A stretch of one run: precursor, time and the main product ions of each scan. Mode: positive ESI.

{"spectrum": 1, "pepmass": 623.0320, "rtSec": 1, "data": [[245.936, 341], [267.936, 374], [269.936, 396], [274.932, 394], [287.946, 547], [289.940, 852], [290.926, 512], [291.938, 599], [292.924, 342], [309.951, 311], [311.948, 328], [329.957, 461], [331.952, 1075], [333.947, 377], [349.958, 343], [351.961, 973], [352.945, 329], [353.952, 590], [373.964, 601], [391.975, 484], [393.968, 2518], [395.969, 380], [413.976, 1690], [415.972, 1352], [455.990, 2139], [457.984, 838], [475.995, 2193], [477.989, 4027], [478.986, 504], [494.000, 366], [495.999, 334], [540.007, 10000], [541.008, 1298], [558.015, 3231], [559.025, 326], [623.032, 8302]]}

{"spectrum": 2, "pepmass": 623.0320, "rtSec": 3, "data": [[204.968, 423], [269.936, 356], [287.947, 549], [289.942, 747], [290.923, 373], [291.935, 419], [311.945, 458], [329.957, 368], [331.953, 1273], [333.949, 382], [349.964, 521], [351.961, 722], [352.946, 485], [353.947, 396], [393.968, 2117], [395.969, 495], [411.983, 354], [413.981, 1468], [415.971, 1397], [455.990, 2264], [457.986, 505], [475.991, 2471], [477.000, 345], [477.991, 3616], [478.984, 608], [540.005, 10000], [541.009, 1032], [558.016, 3475], [559.021, 364], [623.033, 9800]]}

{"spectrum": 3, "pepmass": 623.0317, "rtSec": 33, "data": [[125.988, 352], [247.932, 437], [248.980, 318], [267.939, 324], [287.941, 562], [289.943, 680], [290.927, 533], [291.940, 360], [309.952, 351], [311.946, 371], [329.950, 332], [331.954, 1231], [333.949, 462], [349.960, 313], [351.957, 918], [353.955, 532], [371.964, 344], [373.958, 366], [391.976, 365], [393.971, 2759], [395.968, 553], [411.981, 366], [413.976, 1532], [415.972, 1381], [455.990, 2092], [457.981, 666], [475.995, 1908], [477.989, 3987], [478.979, 551], [540.007, 10000], [541.010, 1228], [558.018, 3404], [558.995, 388], [559.027, 392], [623.032, 8622]]}

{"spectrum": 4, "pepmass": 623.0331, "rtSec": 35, "data": [[245.930, 389], [269.931, 470], [287.949, 506], [289.941, 667], [291.939, 526], [292.919, 561], [309.955, 379], [329.952, 365], [331.954, 1312], [333.946, 436], [351.961, 913], [352.940, 373], [353.945, 343], [371.968, 366], [373.964, 476], [391.974, 403], [393.967, 2484], [395.969, 429], [413.975, 1252], [415.969, 1490], [455.988, 2233], [457.976, 657], [475.994, 2405], [477.991, 3958], [478.984, 373], [540.004, 9215], [541.010, 1225], [558.019, 2983], [559.023, 570], [623.032, 10000]]}

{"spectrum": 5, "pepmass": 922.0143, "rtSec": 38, "data": [[301.129, 751], [462.895, 508], [483.975, 530], [644.020, 545], [665.929, 530], [922.016, 10000]]}

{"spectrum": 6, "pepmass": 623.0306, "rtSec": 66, "data": [[269.938, 550], [289.944, 962], [290.927, 490], [291.938, 578], [311.941, 441], [329.960, 463], [331.954, 1306], [333.943, 448], [349.963, 478], [351.957, 754], [353.962, 557], [354.940, 387], [371.973, 397], [393.972, 2636], [395.965, 561], [413.979, 1469], [415.966, 1548], [455.984, 1889], [457.983, 830], [475.993, 2558], [477.989, 4600], [478.994, 504], [540.006, 9626], [541.007, 1308], [557.917, 435], [558.017, 4037], [559.020, 411], [623.031, 10000]]}

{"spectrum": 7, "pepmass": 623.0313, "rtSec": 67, "data": [[125.985, 342], [246.918, 327], [269.938, 438], [274.931, 420], [289.940, 668], [290.926, 445], [291.940, 633], [309.954, 346], [311.943, 466], [329.959, 427], [331.951, 1574], [333.941, 445], [351.959, 1068], [352.937, 358], [353.951, 611], [373.962, 488], [393.968, 2406], [395.968, 542], [413.976, 1882], [415.972, 1574], [455.988, 1934], [457.983, 836], [475.993, 2551], [477.991, 4030], [478.987, 713], [540.006, 10000], [541.005, 1110], [558.014, 3604], [559.020, 350], [602.028, 329], [623.031, 8606]]}

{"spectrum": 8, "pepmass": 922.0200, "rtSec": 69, "data": [[189.023, 475], [301.129, 938], [644.028, 564], [790.006, 632], [922.014, 10000]]}

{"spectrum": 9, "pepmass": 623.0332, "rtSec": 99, "data": [[125.986, 350], [269.935, 744], [287.946, 440], [289.944, 897], [290.920, 436], [291.939, 564], [292.925, 337], [309.951, 490], [311.948, 435], [329.960, 596], [331.951, 1391], [332.944, 389], [333.950, 695], [349.957, 419], [351.959, 967], [352.935, 364], [353.954, 895], [373.963, 582], [393.969, 2955], [395.965, 721], [413.977, 1977], [415.972, 1576], [416.962, 349], [455.984, 1880], [457.977, 554], [475.991, 2982], [477.988, 4182], [478.983, 603], [494.003, 392], [540.006, 10000], [541.012, 1495], [558.015, 4103], [559.016, 384], [623.034, 9474]]}

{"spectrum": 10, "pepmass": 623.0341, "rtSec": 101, "data": [[125.986, 479], [204.971, 324], [247.930, 369], [269.934, 383], [287.941, 446], [289.941, 777], [291.935, 405], [331.953, 1283], [333.955, 337], [351.957, 804], [353.956, 637], [371.969, 350], [393.970, 2313], [395.963, 393], [411.982, 342], [413.974, 1417], [415.971, 1395], [455.987, 1765], [457.980, 574], [475.990, 2017], [476.997, 491], [477.990, 3826], [478.986, 370], [540.006, 10000], [541.012, 1317], [558.017, 3189], [559.013, 569], [623.031, 9464]]}

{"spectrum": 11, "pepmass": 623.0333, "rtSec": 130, "data": [[125.987, 357], [245.934, 311], [247.933, 335], [267.939, 431], [269.931, 324], [289.945, 826], [290.927, 484], [291.935, 365], [309.948, 354], [311.948, 356], [331.953, 1144], [333.949, 426], [349.961, 341], [351.960, 942], [352.948, 314], [353.952, 631], [371.967, 349], [373.965, 458], [391.970, 617], [393.968, 2513], [395.966, 465], [413.977, 1399], [414.967, 321], [415.974, 1618], [455.988, 2157], [457.985, 602], [475.991, 2603], [477.986, 3159], [478.987, 402], [494.011, 335], [540.006, 10000], [541.003, 994], [558.020, 3363], [602.032, 311], [623.032, 8634]]}

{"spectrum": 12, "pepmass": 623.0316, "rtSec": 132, "data": [[269.929, 376], [287.944, 496], [289.940, 783], [290.924, 457], [291.937, 533], [311.949, 418], [331.952, 999], [333.950, 464], [349.968, 465], [351.957, 902], [352.946, 457], [353.957, 493], [373.973, 445], [393.970, 2566], [395.965, 459], [413.980, 1287], [415.972, 1777], [455.988, 1981], [457.985, 800], [475.993, 2568], [477.991, 4171], [478.981, 519], [540.007, 10000], [541.006, 1181], [558.017, 3469], [559.008, 370], [623.032, 9292]]}

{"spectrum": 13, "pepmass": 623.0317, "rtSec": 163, "data": [[125.988, 409], [167.998, 334], [204.971, 428], [248.982, 363], [269.938, 638], [274.928, 407], [287.948, 431], [289.944, 853], [290.930, 453], [291.936, 539], [309.952, 499], [311.947, 497], [329.951, 341], [331.952, 1236], [333.945, 477], [351.961, 1488], [353.952, 589], [373.962, 574], [391.973, 471], [393.968, 2793], [395.965, 365], [411.979, 377], [413.979, 1808], [415.968, 1464], [416.963, 411], [455.987, 2291], [457.983, 834], [475.991, 2596], [477.987, 4037], [478.986, 879], [540.006, 10000], [541.008, 1236], [558.018, 4029], [559.023, 508], [623.031, 9753]]}

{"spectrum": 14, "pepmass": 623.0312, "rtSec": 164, "data": [[269.937, 552], [287.948, 517], [289.942, 896], [290.926, 495], [291.936, 428], [309.954, 346], [311.951, 379], [329.956, 378], [331.952, 1115], [333.952, 452], [349.965, 531], [351.957, 861], [352.938, 367], [353.953, 557], [371.959, 332], [373.964, 545], [391.972, 412], [393.972, 2536], [395.967, 493], [411.973, 367], [413.977, 1547], [415.974, 1711], [416.958, 407], [455.989, 2248], [457.982, 969], [475.994, 2584], [477.002, 431], [477.988, 4328], [478.984, 685], [494.002, 493], [540.005, 10000], [541.010, 1209], [542.018, 325], [558.016, 3645], [559.021, 436], [623.031, 8836]]}

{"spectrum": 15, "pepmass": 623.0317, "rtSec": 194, "data": [[168.000, 424], [269.938, 467], [274.933, 475], [287.950, 488], [289.942, 783], [290.928, 575], [291.936, 439], [309.953, 485], [311.946, 396], [329.958, 575], [331.952, 1044], [333.954, 371], [349.959, 383], [351.952, 665], [353.959, 659], [354.938, 330], [391.971, 357], [393.971, 2400], [394.961, 327], [395.960, 355], [413.976, 1703], [415.973, 1263], [455.987, 2408], [457.985, 682], [475.993, 2494], [477.989, 3835], [478.995, 530], [540.005, 10000], [541.007, 1561], [558.018, 3614], [559.028, 365], [623.033, 9516]]}

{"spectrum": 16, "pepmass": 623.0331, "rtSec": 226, "data": [[125.986, 554], [204.976, 384], [245.940, 345], [247.931, 386], [269.932, 567], [274.931, 431], [287.948, 518], [289.943, 751], [290.926, 633], [291.931, 418], [329.959, 512], [331.950, 764], [333.949, 346], [349.953, 371], [351.960, 645], [352.945, 510], [353.956, 572], [371.962, 417], [373.961, 451], [393.971, 2562], [395.963, 539], [413.977, 1466], [414.963, 435], [415.971, 1681], [455.989, 2182], [457.988, 711], [475.992, 2574], [477.990, 4163], [478.991, 630], [539.890, 445], [540.007, 10000], [541.010, 1333], [558.017, 3226], [559.020, 388], [623.031, 9909]]}

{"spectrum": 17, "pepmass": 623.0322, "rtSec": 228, "data": [[125.987, 345], [274.934, 426], [287.945, 668], [289.943, 624], [290.935, 437], [291.934, 375], [292.931, 413], [311.947, 389], [329.951, 456], [331.952, 1420], [333.948, 440], [349.968, 555], [351.960, 1169], [353.956, 371], [354.939, 374], [371.977, 354], [391.970, 394], [393.969, 2216], [394.974, 351], [395.965, 396], [411.980, 427], [413.971, 1476], [415.975, 1663], [416.958, 486], [455.987, 2068], [457.975, 747], [475.995, 2393], [477.990, 4340], [478.983, 461], [540.006, 10000], [541.009, 1364], [558.016, 3307], [559.007, 462], [623.031, 9706]]}

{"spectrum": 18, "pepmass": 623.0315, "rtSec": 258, "data": [[125.985, 496], [204.973, 734], [247.931, 409], [248.978, 514], [267.942, 454], [269.936, 466], [274.930, 421], [287.945, 515], [289.944, 610], [290.925, 505], [291.936, 406], [329.953, 616], [331.950, 1295], [333.944, 407], [349.962, 389], [351.960, 1399], [352.949, 485], [353.956, 494], [373.971, 548], [391.969, 435], [393.971, 2406], [395.963, 623], [413.979, 1601], [415.971, 1800], [455.985, 2196], [457.981, 978], [475.991, 2281], [477.988, 4685], [478.991, 733], [540.007, 9991], [541.001, 1177], [558.016, 3706], [559.019, 464], [623.032, 10000]]}

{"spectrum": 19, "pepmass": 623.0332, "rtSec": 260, "data": [[125.989, 523], [245.934, 344], [247.931, 358], [268.990, 349], [269.931, 488], [274.924, 356], [285.949, 378], [287.947, 572], [289.941, 720], [290.915, 417], [309.953, 389], [329.956, 655], [331.952, 1238], [333.947, 490], [349.971, 458], [351.960, 1077], [352.943, 351], [353.952, 492], [371.962, 431], [373.963, 420], [391.978, 338], [393.969, 2165], [395.968, 562], [413.975, 1625], [414.970, 367], [415.971, 1610], [455.988, 1986], [457.987, 894], [475.992, 3096], [477.989, 4091], [478.994, 581], [540.004, 10000], [541.013, 1081], [558.014, 3374], [559.015, 552], [623.030, 9553]]}

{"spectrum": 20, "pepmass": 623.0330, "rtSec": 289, "data": [[247.932, 341], [248.979, 317], [269.936, 330], [274.928, 314], [287.947, 622], [289.938, 427], [290.920, 378], [291.940, 550], [292.917, 372], [309.952, 314], [329.954, 352], [331.952, 1591], [333.952, 763], [349.964, 358], [351.956, 1112], [353.953, 527], [371.967, 413], [373.966, 470], [393.969, 1865], [395.964, 599], [411.978, 437], [413.977, 1572], [414.973, 394], [415.969, 1656], [416.959, 423], [455.989, 2178], [457.978, 579], [475.989, 2445], [476.996, 353], [477.987, 4091], [478.983, 648], [540.006, 10000], [541.013, 1053], [558.016, 3805], [559.006, 454], [623.035, 8326]]}

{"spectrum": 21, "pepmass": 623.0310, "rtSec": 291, "data": [[125.985, 391], [204.972, 417], [247.932, 453], [269.936, 475], [287.936, 567], [289.944, 861], [290.007, 384], [290.923, 559], [291.939, 488], [329.964, 444], [331.955, 1333], [333.951, 458], [351.956, 1308], [352.943, 431], [353.959, 628], [371.966, 688], [373.958, 377], [391.974, 752], [393.968, 2881], [413.977, 1914], [415.976, 1831], [416.957, 382], [455.985, 2069], [457.978, 811], [475.992, 2527], [477.910, 452], [477.989, 4089], [478.984, 543], [540.007, 10000], [540.998, 1050], [558.014, 3367], [559.023, 412], [601.995, 395], [623.031, 9927]]}

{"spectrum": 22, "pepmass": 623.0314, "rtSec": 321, "data": [[123.990, 370], [125.988, 443], [204.971, 434], [245.938, 334], [269.936, 344], [274.938, 395], [287.935, 467], [289.931, 319], [290.926, 647], [291.933, 698], [309.948, 354], [311.943, 340], [331.954, 1038], [351.959, 1222], [391.976, 449], [393.970, 2180], [395.971, 382], [411.987, 384], [413.937, 412], [413.975, 1049], [414.962, 481], [415.973, 1931], [455.987, 1713], [457.977, 613], [475.995, 2031], [477.986, 3406], [478.982, 502], [496.003, 308], [540.007, 10000], [541.006, 1266], [558.017, 2483], [559.021, 372], [602.027, 412], [623.033, 8929]]}

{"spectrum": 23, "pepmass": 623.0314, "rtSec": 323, "data": [[247.925, 486], [269.932, 708], [274.929, 370], [287.947, 666], [289.939, 588], [290.924, 690], [291.937, 532], [311.949, 615], [329.953, 434], [331.949, 1762], [351.962, 1079], [352.939, 440], [353.957, 523], [373.962, 428], [393.970, 1914], [395.964, 576], [413.979, 1638], [415.968, 1460], [416.955, 443], [437.196, 911], [455.988, 1982], [457.984, 863], [475.989, 2549], [476.974, 440], [477.989, 4674], [478.986, 613], [539.878, 428], [540.005, 9589], [541.008, 1082], [558.017, 3537], [559.031, 471], [623.031, 10000]]}

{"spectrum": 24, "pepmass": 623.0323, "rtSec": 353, "data": [[125.986, 840], [204.974, 356], [247.936, 526], [248.981, 610], [269.937, 392], [287.944, 465], [289.945, 528], [290.004, 437], [290.929, 593], [291.941, 540], [329.963, 623], [331.948, 1676], [333.945, 495], [351.960, 898], [352.950, 363], [354.945, 338], [373.978, 377], [393.968, 2500], [411.978, 364], [413.973, 1720], [415.973, 1907], [416.950, 414], [455.986, 2258], [457.978, 461], [475.989, 2031], [477.002, 398], [477.989, 4417], [478.965, 355], [493.993, 356], [540.007, 9647], [541.012, 1252], [558.018, 3385], [559.021, 599], [623.033, 10000]]}

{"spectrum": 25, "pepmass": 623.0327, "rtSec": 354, "data": [[204.971, 739], [245.930, 374], [247.919, 370], [248.974, 451], [267.932, 416], [269.935, 530], [287.941, 488], [289.944, 480], [290.928, 947], [291.939, 559], [311.941, 416], [329.949, 419], [331.954, 1219], [333.942, 392], [351.960, 786], [353.939, 835], [354.943, 511], [373.957, 466], [393.967, 2100], [394.963, 407], [395.967, 621], [411.982, 381], [413.977, 1660], [415.973, 1710], [416.954, 461], [455.987, 2488], [457.958, 600], [457.996, 538], [475.991, 2645], [477.989, 3637], [478.991, 867], [539.875, 392], [540.007, 10000], [541.007, 1079], [558.014, 3774], [623.034, 8265]]}

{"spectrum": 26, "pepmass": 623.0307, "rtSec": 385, "data": [[125.984, 557], [168.002, 400], [204.968, 504], [245.936, 603], [247.927, 544], [269.937, 535], [274.933, 476], [287.928, 456], [289.944, 766], [290.009, 398], [290.913, 397], [291.935, 670], [309.954, 415], [329.953, 458], [331.954, 1558], [333.941, 581], [351.962, 804], [353.956, 659], [373.962, 688], [393.968, 2303], [395.959, 448], [413.969, 958], [415.971, 2034], [416.958, 652], [455.987, 2439], [456.993, 447], [457.990, 832], [475.931, 476], [475.997, 2341], [477.984, 3494], [479.009, 474], [540.006, 10000], [541.002, 1593], [558.017, 2193], [558.991, 428], [623.033, 9245]]}

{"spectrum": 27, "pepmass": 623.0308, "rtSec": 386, "data": [[125.990, 486], [204.971, 459], [206.964, 477], [269.942, 563], [287.948, 472], [288.934, 344], [289.945, 693], [290.926, 405], [291.939, 477], [309.948, 410], [311.953, 491], [329.956, 459], [331.956, 1228], [351.958, 1128], [352.946, 441], [353.949, 645], [354.925, 380], [393.966, 2588], [395.963, 446], [413.937, 451], [413.976, 1618], [414.964, 363], [415.973, 1287], [455.986, 1815], [456.978, 367], [457.963, 502], [457.990, 492], [475.953, 720], [475.997, 1712], [477.990, 4224], [478.996, 650], [540.006, 10000], [541.007, 946], [558.015, 3110], [559.021, 639], [623.028, 7801]]}

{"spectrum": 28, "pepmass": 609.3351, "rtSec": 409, "data": [[200.937, 753], [208.874, 470], [277.186, 491], [295.112, 497], [607.323, 1638], [609.337, 10000]]}

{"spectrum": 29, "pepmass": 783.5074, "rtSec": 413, "data": [[124.996, 284], [139.059, 276], [146.976, 775], [184.069, 10000], [185.059, 309], [329.033, 280], [542.485, 902], [543.500, 387], [576.499, 363], [599.507, 424], [666.488, 1186], [667.445, 321], [667.485, 437], [725.370, 276], [725.488, 330], [725.566, 1400], [726.554, 601], [780.553, 284], [781.182, 350]]}

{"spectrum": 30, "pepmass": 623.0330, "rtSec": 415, "data": [[125.988, 429], [204.969, 647], [245.935, 600], [267.938, 404], [269.940, 742], [285.947, 395], [287.944, 478], [289.940, 1193], [290.918, 457], [291.935, 624], [329.952, 882], [331.946, 1273], [333.953, 725], [334.939, 400], [349.958, 503], [351.961, 1322], [353.952, 857], [354.931, 378], [391.972, 448], [393.969, 2904], [395.965, 433], [411.966, 546], [413.978, 1996], [415.973, 1430], [455.944, 791], [455.991, 2468], [457.979, 1030], [475.990, 2638], [477.989, 4771], [478.975, 731], [539.872, 438], [540.009, 10000], [541.012, 806], [558.013, 3417], [559.026, 395], [623.027, 8182]]}

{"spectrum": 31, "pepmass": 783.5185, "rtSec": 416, "data": [[99.080, 332], [146.981, 764], [184.015, 1038], [184.069, 10000], [185.071, 673], [486.274, 446], [514.789, 337], [542.305, 408], [542.426, 370], [542.480, 911], [543.478, 953], [666.487, 1185], [667.486, 820], [725.538, 1256], [726.520, 389], [726.569, 621], [727.567, 408], [781.469, 408]]}

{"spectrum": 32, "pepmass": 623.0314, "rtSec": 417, "data": [[204.965, 442], [245.934, 391], [247.934, 578], [248.980, 446], [268.983, 569], [287.948, 553], [289.940, 1188], [290.007, 426], [290.928, 404], [309.946, 780], [329.967, 747], [331.953, 1773], [333.939, 411], [336.945, 580], [351.961, 1272], [353.962, 620], [354.940, 463], [371.974, 426], [373.955, 657], [393.972, 2092], [395.968, 455], [411.980, 389], [413.975, 1485], [415.965, 1535], [433.965, 389], [455.935, 558], [455.988, 2348], [457.984, 978], [475.993, 2674], [477.991, 4116], [478.981, 703], [540.007, 10000], [541.013, 1852], [558.014, 3883], [559.026, 492], [623.036, 8189]]}

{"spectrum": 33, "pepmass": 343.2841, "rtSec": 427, "data": [[98.984, 551], [184.072, 10000], [185.074, 1533], [229.067, 559], [246.180, 543], [264.266, 6421], [265.279, 1118], [327.015, 719], [327.081, 3164]]}

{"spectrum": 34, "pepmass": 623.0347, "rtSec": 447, "data": [[125.986, 526], [267.944, 580], [274.923, 597], [287.941, 577], [289.942, 1087], [290.931, 665], [291.933, 398], [292.925, 454], [309.953, 461], [329.960, 893], [331.952, 1312], [333.949, 611], [349.966, 912], [351.958, 820], [353.961, 480], [373.968, 759], [393.970, 2460], [395.952, 517], [411.977, 650], [413.970, 1436], [414.961, 507], [415.929, 451], [415.978, 956], [455.985, 2540], [457.990, 519], [475.989, 2786], [477.989, 4080], [478.936, 526], [478.980, 728], [498.975, 444], [539.912, 1031], [540.008, 10000], [540.998, 1116], [558.018, 3389], [559.030, 689], [623.037, 7406]]}

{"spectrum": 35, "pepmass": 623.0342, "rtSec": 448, "data": [[125.987, 1137], [227.984, 395], [245.937, 366], [247.930, 468], [269.934, 870], [287.906, 409], [287.941, 451], [289.934, 548], [290.926, 591], [291.937, 586], [292.919, 1012], [309.953, 503], [331.954, 1151], [332.938, 404], [333.957, 813], [349.964, 489], [351.954, 1104], [352.946, 563], [353.952, 527], [393.970, 3002], [395.965, 737], [413.978, 1345], [414.972, 534], [415.971, 2064], [455.989, 2770], [457.002, 485], [457.989, 1099], [475.991, 3143], [477.009, 454], [477.988, 4016], [478.988, 882], [540.008, 10000], [541.002, 1622], [558.016, 2967], [559.023, 882], [623.031, 8778]]}

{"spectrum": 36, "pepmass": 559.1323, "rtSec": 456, "data": [[123.118, 431], [135.005, 506], [173.137, 519], [198.970, 425], [217.082, 444], [223.068, 463], [524.301, 425], [559.127, 10000]]}

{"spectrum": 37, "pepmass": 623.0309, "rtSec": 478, "data": [[125.987, 544], [208.963, 480], [226.938, 433], [247.940, 562], [269.932, 690], [289.933, 831], [290.923, 450], [292.926, 687], [311.944, 409], [329.970, 509], [331.945, 1994], [332.934, 512], [333.951, 567], [349.961, 658], [351.953, 1252], [353.955, 933], [354.942, 506], [373.961, 430], [393.971, 2853], [395.973, 494], [411.986, 424], [413.977, 1547], [414.970, 649], [415.973, 1451], [455.986, 2585], [456.979, 488], [475.992, 3094], [477.000, 453], [477.990, 4771], [539.879, 494], [540.002, 10000], [541.009, 991], [542.005, 497], [558.018, 3418], [559.029, 468], [623.028, 7593]]}

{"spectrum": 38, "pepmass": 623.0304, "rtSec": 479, "data": [[125.982, 1119], [248.976, 511], [269.938, 951], [274.930, 463], [287.932, 545], [288.924, 534], [289.948, 971], [290.932, 521], [291.938, 913], [292.904, 490], [309.941, 534], [311.946, 541], [329.953, 981], [331.955, 1413], [333.944, 568], [349.941, 524], [351.964, 784], [352.950, 436], [353.955, 653], [373.963, 934], [393.821, 474], [393.966, 2580], [413.973, 1143], [415.972, 2290], [455.989, 2887], [457.975, 951], [475.997, 2614], [477.944, 994], [477.989, 4172], [478.977, 504], [539.921, 1234], [540.007, 10000], [541.014, 1732], [558.023, 3033], [559.020, 531], [623.029, 8081]]}

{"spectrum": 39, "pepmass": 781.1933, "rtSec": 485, "data": [[97.057, 342], [110.008, 425], [146.950, 416], [146.981, 1096], [148.986, 391], [184.035, 739], [184.071, 10000], [185.015, 416], [200.959, 333], [226.949, 763], [303.954, 352], [357.041, 558], [359.037, 357], [448.865, 333], [462.947, 352], [542.480, 342], [572.074, 338], [577.478, 435], [577.522, 699], [597.504, 450], [598.488, 372], [599.490, 469], [666.479, 425], [723.484, 592], [725.512, 690], [781.194, 3647]]}

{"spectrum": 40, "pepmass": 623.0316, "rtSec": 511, "data": [[158.947, 566], [182.963, 655], [190.976, 634], [191.958, 535], [204.968, 935], [226.943, 852], [247.930, 577], [269.924, 1070], [287.940, 551], [289.932, 998], [290.925, 623], [310.932, 597], [311.950, 645], [329.958, 738], [331.951, 1855], [349.947, 785], [351.959, 1627], [353.957, 1590], [373.980, 566], [391.970, 857], [393.967, 2110], [413.980, 3145], [414.980, 1112], [415.895, 759], [415.972, 904], [455.992, 3066], [457.969, 862], [475.991, 3335], [477.987, 5169], [540.007, 10000], [541.006, 1283], [557.938, 582], [558.018, 5414], [559.011, 733], [602.018, 613], [623.032, 6759]]}

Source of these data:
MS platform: maXis
Method: positive mode LC-MS/MS, maXis
Run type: blank
Title: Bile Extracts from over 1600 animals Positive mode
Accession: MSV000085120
